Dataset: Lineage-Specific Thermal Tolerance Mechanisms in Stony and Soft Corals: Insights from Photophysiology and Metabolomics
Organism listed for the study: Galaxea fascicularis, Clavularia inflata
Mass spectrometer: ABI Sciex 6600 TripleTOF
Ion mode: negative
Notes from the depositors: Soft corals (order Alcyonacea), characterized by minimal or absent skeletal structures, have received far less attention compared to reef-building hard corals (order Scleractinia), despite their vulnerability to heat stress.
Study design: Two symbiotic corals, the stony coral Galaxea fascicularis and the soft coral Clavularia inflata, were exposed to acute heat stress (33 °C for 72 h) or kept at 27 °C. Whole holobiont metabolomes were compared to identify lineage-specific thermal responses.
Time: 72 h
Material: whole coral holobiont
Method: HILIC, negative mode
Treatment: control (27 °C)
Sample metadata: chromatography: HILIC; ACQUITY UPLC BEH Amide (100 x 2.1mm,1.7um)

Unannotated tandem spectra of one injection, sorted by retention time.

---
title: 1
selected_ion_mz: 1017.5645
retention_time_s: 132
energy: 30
data:
  275.1944: 97
  301.2185: 180
  379.1222: 131
  397.1344: 224
  655.3248: 291
  673.3256: 61
  673.3431: 112
  681.3453: 445
  699.3289: 30
  699.3613: 212
  700.3587: 70
  701.3551: 40
  957.5558: 999

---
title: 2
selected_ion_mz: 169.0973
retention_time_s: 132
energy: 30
data:
  40.0208: 999
  96.9585: 498

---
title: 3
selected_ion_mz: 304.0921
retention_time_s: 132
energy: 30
data:
  50.0030: 56
  61.9884: 999
  87.0048: 74
  142.0884: 473
  169.0436: 103
  187.0530: 325
  229.0251: 180
  241.0216: 369
  242.0357: 123
  287.0559: 269
  287.0766: 538

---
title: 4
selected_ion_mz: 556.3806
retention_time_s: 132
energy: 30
data:
  59.0146: 223
  225.0073: 268
  279.2306: 444
  455.2950: 999

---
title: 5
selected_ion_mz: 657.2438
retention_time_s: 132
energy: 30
data:
  513.2444: 29
  577.2427: 999
  657.2424: 23

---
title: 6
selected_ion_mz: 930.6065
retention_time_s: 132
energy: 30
data:
  327.2313: 130
  811.5119: 60
  856.5723: 999
  930.6073: 166

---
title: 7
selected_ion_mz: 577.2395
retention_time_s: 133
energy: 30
data:
  220.1015: 12
  253.0925: 19
  281.1781: 14
  299.0353: 63
  343.0967: 8
  424.1631: 17
  436.2804: 106
  443.1658: 34
  452.3023: 17
  462.2751: 70
  462.3008: 140
  462.3434: 35
  486.2234: 54
  513.2366: 147
  513.2671: 92
  550.3034: 148
  550.3294: 10
  577.2480: 999

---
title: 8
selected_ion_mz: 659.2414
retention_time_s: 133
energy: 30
data:
  577.2418: 999
  579.2449: 222
  621.2713: 24
  659.2431: 39

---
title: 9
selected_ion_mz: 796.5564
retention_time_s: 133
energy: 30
data:
  737.5352: 30
  769.5445: 141
  776.5692: 27
  796.5591: 999

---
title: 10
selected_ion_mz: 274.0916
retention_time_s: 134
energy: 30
data:
  41.9990: 158
  61.9889: 192
  66.0368: 150
  92.0208: 63
  94.0297: 153
  95.0125: 263
  109.0186: 199
  109.0274: 579
  110.0227: 228
  120.0065: 166
  123.0436: 66
  125.0259: 103
  136.0061: 123
  137.0089: 62
  138.0162: 70
  138.0559: 999
  152.0337: 585
  211.0611: 191

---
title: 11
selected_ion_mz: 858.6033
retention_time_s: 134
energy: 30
data:
  61.9883: 21
  255.2287: 36
  283.2396: 30
  327.2316: 162
  737.5558: 23
  738.5312: 24
  739.5033: 49
  752.5236: 33
  752.5673: 286
  781.5923: 43
  784.5790: 999
  796.6135: 73
  808.5786: 22
  808.6329: 32
  858.6086: 186

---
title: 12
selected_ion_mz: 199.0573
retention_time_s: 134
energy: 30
data:
  73.0292: 526
  116.9262: 999
  121.0219: 508

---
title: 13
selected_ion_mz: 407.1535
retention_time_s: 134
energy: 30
data:
  59.0105: 109
  59.0168: 54
  74.0215: 61
  84.0062: 97
  112.0368: 188
  113.0227: 358
  113.0710: 942
  127.9963: 160
  128.0741: 160
  157.0166: 178
  157.0588: 999
  174.0440: 140
  218.0674: 628

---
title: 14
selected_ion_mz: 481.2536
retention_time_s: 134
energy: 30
data:
  152.9911: 197
  160.0449: 50
  227.0285: 30
  245.0409: 999
  253.2171: 556
  403.2643: 40
  463.2847: 515
  481.2480: 722

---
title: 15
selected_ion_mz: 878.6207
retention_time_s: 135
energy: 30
data:
  794.5450: 24
  794.5672: 29
  804.5850: 999
  878.6278: 106

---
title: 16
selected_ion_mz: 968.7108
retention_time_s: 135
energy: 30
data:
  201.0200: 27
  409.2953: 39
  409.3140: 41
  502.3710: 31
  804.5526: 24
  804.5884: 51
  849.6255: 105
  894.6789: 999
  968.6968: 220

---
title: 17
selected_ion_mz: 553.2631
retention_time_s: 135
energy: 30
data:
  428.0737: 25
  535.3036: 45
  551.5200: 28
  553.2645: 999

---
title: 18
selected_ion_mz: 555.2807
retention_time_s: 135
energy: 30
data:
  225.0070: 8
  555.2844: 999

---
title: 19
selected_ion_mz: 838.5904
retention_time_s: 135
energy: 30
data:
  255.2343: 42
  301.2106: 45
  555.2802: 541
  555.3182: 20
  764.5220: 999
  764.5940: 40
  777.5411: 40
  778.5759: 238
  779.5051: 48
  781.5861: 65

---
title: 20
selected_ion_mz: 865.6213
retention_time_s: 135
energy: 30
data:
  328.2410: 29
  780.5941: 347
  790.5328: 49
  791.5403: 999
  806.4675: 29
  854.6047: 36
  854.6445: 36

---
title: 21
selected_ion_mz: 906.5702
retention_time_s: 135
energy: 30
data:
  139.0473: 114
  301.2061: 129
  327.2208: 161
  723.4899: 199
  750.5291: 183
  786.4943: 125
  787.5231: 250
  822.6002: 999
  830.5764: 384
  832.4673: 513
  832.5308: 321
  832.5731: 982
  832.6238: 727
  832.6564: 257
  856.5823: 152
  879.5999: 549
  896.6519: 133
  906.5807: 402

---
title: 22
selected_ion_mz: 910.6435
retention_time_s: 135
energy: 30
data:
  253.2140: 64
  652.3727: 39
  655.3367: 39
  656.3466: 90
  721.5078: 41
  722.4955: 156
  723.5069: 122
  750.5283: 180
  750.5616: 97
  752.5571: 69
  780.5767: 56
  790.5737: 57
  836.5309: 572
  836.6447: 999
  836.7004: 44
  836.8568: 58
  848.6307: 59
  850.6369: 243

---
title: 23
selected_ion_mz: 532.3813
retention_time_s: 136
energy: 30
data:
  59.0136: 322
  112.0366: 157
  143.0032: 29
  178.0850: 99
  204.0308: 35
  255.2291: 650
  431.2914: 999
  431.3101: 615

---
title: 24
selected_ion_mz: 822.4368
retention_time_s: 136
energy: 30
data:
  283.2608: 25
  301.2191: 113
  303.2334: 61
  331.2747: 27
  748.5269: 999
  776.5609: 216
  822.4412: 417

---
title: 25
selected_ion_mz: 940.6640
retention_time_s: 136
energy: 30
data:
  141.0153: 37
  303.2324: 109
  750.5028: 114
  750.5347: 142
  750.5566: 57
  751.5298: 999
  751.5582: 340
  780.5963: 377
  830.5500: 90
  866.6550: 428

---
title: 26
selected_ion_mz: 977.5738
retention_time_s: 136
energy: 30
data:
  397.1443: 23
  722.5213: 79
  750.4913: 161
  750.5410: 999
  750.6393: 97
  751.5354: 32
  940.6619: 180
  950.6692: 36

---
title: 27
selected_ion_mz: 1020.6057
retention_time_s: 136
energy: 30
data:
  61.9890: 544
  301.2098: 153
  399.1337: 117
  656.3483: 150
  658.3254: 226
  682.3448: 230
  722.5126: 315
  748.4935: 722
  750.5048: 241
  750.5336: 321
  751.5477: 321
  752.5283: 80
  752.5571: 402
  895.5396: 351
  960.5707: 999
  1020.6108: 281

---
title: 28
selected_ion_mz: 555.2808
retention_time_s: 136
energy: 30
data:
  225.0062: 11
  555.2828: 999

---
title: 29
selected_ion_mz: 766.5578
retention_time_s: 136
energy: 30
data:
  303.2317: 152
  331.2622: 20
  750.5418: 999
  766.5569: 340

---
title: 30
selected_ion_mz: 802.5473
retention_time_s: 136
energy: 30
data:
  303.2302: 45
  728.5538: 110
  750.5323: 46
  750.5551: 30
  752.5524: 999
  778.5763: 80
  802.5392: 96

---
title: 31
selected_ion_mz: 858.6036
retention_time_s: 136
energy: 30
data:
  255.2305: 26
  283.2425: 22
  327.2300: 194
  737.5469: 24
  738.5505: 25
  739.5156: 63
  784.5716: 999
  796.6091: 24
  808.6153: 25
  858.6035: 255

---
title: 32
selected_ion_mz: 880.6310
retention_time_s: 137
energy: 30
data:
  805.5615: 24
  806.5192: 27
  806.5988: 999
  818.5944: 62
  880.6188: 93

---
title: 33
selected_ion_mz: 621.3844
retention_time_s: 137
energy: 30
data:
  423.2856: 41
  544.3376: 32
  562.3543: 41
  577.2268: 22
  577.2534: 27
  594.3793: 999
  621.3871: 720

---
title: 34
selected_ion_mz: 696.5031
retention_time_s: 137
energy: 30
data:
  669.4966: 999
  696.5043: 781

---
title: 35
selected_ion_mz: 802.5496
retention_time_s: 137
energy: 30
data:
  303.2352: 50
  728.5630: 124
  750.5505: 50
  752.5549: 999
  780.5816: 23
  802.5482: 94

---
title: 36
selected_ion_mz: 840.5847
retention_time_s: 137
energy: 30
data:
  303.2319: 65
  750.5443: 104
  766.5426: 999
  780.5612: 41
  780.5866: 108
  790.5443: 25
  824.5754: 21
  840.5801: 112

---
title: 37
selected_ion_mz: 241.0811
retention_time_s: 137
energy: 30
data:
  59.0162: 244
  61.9891: 999
  97.0276: 625

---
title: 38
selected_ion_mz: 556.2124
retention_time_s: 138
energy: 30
data:
  156.0660: 834
  554.5094: 999

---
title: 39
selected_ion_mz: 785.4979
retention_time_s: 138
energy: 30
data:
  255.2238: 46
  283.2342: 32
  283.2471: 24
  303.2289: 184
  327.2309: 338
  328.2261: 165
  328.2454: 35
  365.2795: 92
  475.3539: 84
  556.2835: 283
  556.3113: 45
  722.4819: 180
  722.5109: 999
  722.5692: 180
  758.5396: 106

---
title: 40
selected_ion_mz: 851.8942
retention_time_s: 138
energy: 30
data:
  328.2322: 30
  766.5371: 29
  766.5776: 29
  776.5734: 29
  777.5563: 999
  778.5363: 21
  778.5757: 201
  791.5416: 27

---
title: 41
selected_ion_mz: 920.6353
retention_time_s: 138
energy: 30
data:
  128.0714: 171
  153.0643: 205
  155.0839: 152
  722.4951: 716
  723.5087: 290
  746.5195: 197
  750.5294: 749
  751.5488: 355
  752.5329: 336
  752.5649: 474
  752.5927: 296
  790.5628: 162
  793.5723: 203
  846.4788: 126
  846.5532: 168
  846.6049: 440
  893.6163: 873
  893.6452: 999

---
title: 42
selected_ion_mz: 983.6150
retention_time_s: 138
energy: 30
data:
  160.0449: 75
  187.0573: 61
  188.0596: 112
  188.0673: 41
  215.0447: 87
  216.9907: 22
  218.0617: 132
  275.1974: 74
  301.2292: 26
  303.2236: 52
  327.2260: 215
  722.5081: 440
  750.5148: 367
  750.5381: 999
  778.5784: 166
  909.5731: 224

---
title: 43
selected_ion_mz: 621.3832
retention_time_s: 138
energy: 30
data:
  423.2816: 32
  544.3422: 39
  562.3621: 27
  577.2388: 31
  594.3765: 999
  621.3875: 799

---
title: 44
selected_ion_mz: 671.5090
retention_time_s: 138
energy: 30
data:
  140.0143: 19
  535.1815: 38
  567.2098: 10
  577.2399: 10
  594.3678: 30
  594.3878: 80
  621.3930: 143
  671.5024: 999

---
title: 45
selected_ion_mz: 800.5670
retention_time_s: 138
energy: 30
data:
  277.2159: 35
  301.2145: 27
  726.5422: 999
  726.6120: 21
  750.5381: 574
  800.5579: 69

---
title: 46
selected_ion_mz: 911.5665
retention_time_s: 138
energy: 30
data:
  303.2304: 30
  675.3511: 28
  722.5046: 999
  723.5042: 101
  751.5699: 22
  753.5525: 22
  794.5434: 23
  794.5699: 98
  794.6182: 23
  837.6367: 54
  911.5789: 207

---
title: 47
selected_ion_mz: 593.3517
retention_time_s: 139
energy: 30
data:
  395.2512: 62
  436.2771: 30
  516.3037: 59
  534.3061: 40
  534.3325: 20
  566.3397: 999
  593.3575: 512

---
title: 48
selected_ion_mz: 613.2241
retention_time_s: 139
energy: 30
data:
  537.2100: 135
  537.2337: 24
  581.1984: 40
  581.2186: 25
  613.2319: 999

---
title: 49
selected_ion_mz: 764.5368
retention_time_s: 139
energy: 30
data:
  255.2273: 24
  257.2280: 18
  281.2483: 31
  301.2135: 51
  303.2281: 72
  315.2303: 11
  317.2071: 41
  317.2260: 11
  331.2562: 11
  331.2684: 24
  377.2426: 12
  466.3319: 31
  478.3280: 13
  480.3367: 18
  682.4686: 16
  752.5557: 497
  752.6098: 17
  764.5290: 999

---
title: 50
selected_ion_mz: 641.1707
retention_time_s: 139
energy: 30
data:
  124.0169: 205
  148.0059: 920
  436.2947: 171
  597.2161: 999

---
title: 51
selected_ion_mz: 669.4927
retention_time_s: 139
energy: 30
data:
  409.2325: 130
  505.1651: 97
  531.1669: 83
  532.1603: 83
  533.1408: 174
  533.1639: 999
  565.1735: 128
  565.2028: 358
  577.1475: 69
  609.1785: 442
  641.4974: 54
  669.4842: 882

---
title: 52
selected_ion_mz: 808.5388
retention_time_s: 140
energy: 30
data:
  255.2318: 129
  277.2097: 101
  331.2587: 110
  687.4671: 159
  687.4892: 159
  689.4738: 265
  733.5870: 218
  734.5157: 273
  734.5492: 765
  734.5861: 164
  746.5945: 275
  751.5627: 470
  756.5585: 499
  756.5894: 111
  758.5721: 999
  758.6443: 111
  794.5829: 455
  808.5339: 287

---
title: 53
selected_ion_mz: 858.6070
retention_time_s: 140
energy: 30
data:
  255.2307: 27
  283.2411: 24
  327.2319: 230
  739.5121: 76
  784.5737: 999
  858.6111: 183

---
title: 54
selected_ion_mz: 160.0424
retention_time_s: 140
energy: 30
data:
  46.9961: 999
  160.0431: 867

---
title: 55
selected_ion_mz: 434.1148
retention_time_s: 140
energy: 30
data:
  196.0212: 999
  263.0210: 964

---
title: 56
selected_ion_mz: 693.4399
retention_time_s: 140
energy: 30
data:
  255.2252: 999
  301.2183: 724

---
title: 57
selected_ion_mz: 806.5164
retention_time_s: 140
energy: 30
data:
  275.1974: 157
  405.2721: 123
  659.4916: 93
  685.4968: 155
  685.5204: 134
  686.5154: 147
  686.5405: 52
  729.5570: 116
  731.5506: 80
  731.5734: 120
  732.5034: 71
  732.5423: 334
  732.5814: 999
  744.5648: 90
  744.5853: 126
  754.5643: 131
  754.5889: 194
  756.5876: 349

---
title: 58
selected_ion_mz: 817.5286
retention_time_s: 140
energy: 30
data:
  279.2300: 23
  696.4636: 71
  696.4879: 32
  697.4589: 48
  697.4809: 21
  742.5132: 21
  742.5421: 80
  743.5434: 999
  743.6008: 21
  754.5731: 21
  755.5615: 45
  756.5699: 38
  757.5634: 33
  767.5324: 77
  817.5226: 37

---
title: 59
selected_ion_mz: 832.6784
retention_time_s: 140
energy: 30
data:
  301.2171: 188
  711.5236: 31
  712.5379: 25
  713.4913: 52
  758.5601: 999
  770.5983: 30
  780.5950: 23
  782.6062: 29

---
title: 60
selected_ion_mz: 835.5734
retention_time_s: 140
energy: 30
data:
  61.9890: 166
  301.2110: 117
  303.2334: 95
  304.2332: 103
  713.4949: 270
  714.5018: 326
  714.5408: 90
  716.5201: 169
  723.5096: 249
  753.5789: 393
  758.5609: 243
  761.5626: 999
  761.6064: 395
  773.5743: 456
  773.6370: 94
  785.5334: 106
  785.5722: 519
  835.5837: 438

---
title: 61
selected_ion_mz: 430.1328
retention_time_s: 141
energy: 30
data:
  59.0151: 140
  61.9877: 336
  65.9986: 297
  81.0373: 55
  89.0243: 172
  97.0324: 60
  112.0389: 999
  112.0481: 129
  119.0328: 100
  125.0252: 579
  138.0585: 286
  166.0492: 157
  179.0489: 244

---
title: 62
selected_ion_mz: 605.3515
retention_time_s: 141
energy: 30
data:
  61.9901: 35
  253.0936: 72
  480.2311: 39
  490.3304: 999
  490.3599: 60
  518.3141: 92
  542.2918: 84
  542.3180: 84
  578.3325: 704
  578.3530: 561

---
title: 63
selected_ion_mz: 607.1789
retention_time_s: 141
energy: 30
data:
  423.2936: 35
  492.3466: 100
  503.1776: 38
  504.1674: 39
  520.3251: 29
  531.1635: 999
  531.2363: 30
  563.2014: 41
  575.1364: 21
  580.2953: 31
  580.3585: 139

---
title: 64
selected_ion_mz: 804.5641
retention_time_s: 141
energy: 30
data:
  281.2487: 46
  683.5021: 25
  730.5720: 999
  754.5701: 35
  804.5567: 22

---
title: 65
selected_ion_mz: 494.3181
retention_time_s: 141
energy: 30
data:
  61.9926: 93
  78.9612: 176
  152.9991: 294
  283.2629: 999
  405.2629: 478
  405.2855: 797
  423.2803: 81
  437.2489: 83

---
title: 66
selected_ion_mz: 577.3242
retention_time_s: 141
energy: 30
data:
  59.0124: 33
  253.0889: 34
  299.0382: 175
  462.2965: 950
  490.2849: 71
  490.3020: 24
  532.3071: 74
  550.3094: 999

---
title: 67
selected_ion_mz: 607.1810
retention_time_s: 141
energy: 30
data:
  492.3409: 78
  503.1498: 25
  505.1820: 42
  531.1666: 999
  563.1843: 97
  563.3309: 21
  566.3491: 26
  580.3508: 80
  593.3580: 30
  607.1729: 44

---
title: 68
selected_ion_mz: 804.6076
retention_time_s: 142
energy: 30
data:
  281.2431: 33
  683.4958: 23
  730.5710: 999
  752.5566: 24
  754.5723: 23
  804.5971: 64

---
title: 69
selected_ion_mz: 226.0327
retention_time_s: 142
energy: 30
data:
  57.0344: 81
  65.9978: 698
  96.0039: 841
  107.0038: 999
  123.0012: 357
  130.0916: 367

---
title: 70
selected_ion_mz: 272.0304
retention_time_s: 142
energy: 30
data:
  61.9882: 999

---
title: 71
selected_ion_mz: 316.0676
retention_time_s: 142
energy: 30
data:
  61.9903: 491
  128.0692: 353
  256.2330: 999

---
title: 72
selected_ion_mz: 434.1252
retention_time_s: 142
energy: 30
data:
  112.0387: 850
  148.0442: 217
  180.0717: 718
  196.0395: 999

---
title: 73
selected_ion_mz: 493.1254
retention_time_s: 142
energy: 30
data:
  61.9881: 999

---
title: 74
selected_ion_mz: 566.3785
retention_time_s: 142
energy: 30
data:
  492.3325: 999
  492.3547: 833
  539.3120: 174
